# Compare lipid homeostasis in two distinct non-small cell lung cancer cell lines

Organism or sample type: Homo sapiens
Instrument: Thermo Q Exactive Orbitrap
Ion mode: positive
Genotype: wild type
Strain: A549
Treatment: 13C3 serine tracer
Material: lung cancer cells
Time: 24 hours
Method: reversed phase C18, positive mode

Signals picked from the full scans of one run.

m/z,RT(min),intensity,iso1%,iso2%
940.8577,16.33,2.6e5,-,-
969.7672,16.33,2.2e5,65,-
1449.9786,16.35,1.8e6,86,49
770.6781,16.35,5.3e5,-,-
1445.0233,16.35,4.5e5,75,38
936.8427,16.35,2.4e5,-,-
775.6983,16.35,2.0e5,-,-
954.8347,16.38,4.2e5,-,-
778.6470,16.39,2.6e5,-,-
662.6720,16.44,1.9e6,45,12
680.6826,16.44,1.0e6,43,14
700.6572,16.44,8.5e5,72,-
661.6682,16.44,6.9e5,-,-
953.8323,16.44,6.6e5,-,-
679.6795,16.44,3.5e5,-,-
955.8352,16.44,3.5e5,-,-
775.6377,16.44,2.0e5,-,-
702.6646,16.45,1.7e6,49,12
772.6880,16.45,5.1e5,61,72
678.6760,16.45,4.2e5,-,-
771.6816,16.45,2.3e5,-,-
660.6646,16.47,7.7e5,-,-
779.6500,16.47,3.5e5,37,-
777.6433,16.48,4.3e5,-,-
636.6654,16.50,2.6e5,52,-
858.6952,16.52,6.7e5,61,99
882.6822,16.52,2.5e5,-,-
589.5176,16.54,5.3e5,36,-
880.6770,16.54,2.0e5,70,-
584.5614,16.55,5.0e5,45,-
1415.9973,16.55,2.3e5,87,50
684.6134,16.58,1.1e6,-,-
896.7091,16.58,7.5e5,54,-
1437.9781,16.58,2.3e5,84,-
689.5685,16.59,3.9e5,45,-
321.2273,16.63,3.6e5,-,-
349.2586,16.63,3.3e5,-,-
307.2115,16.64,2.8e5,-,-
1475.9944,16.66,7.4e5,92,50
1454.0126,16.67,7.2e5,88,47
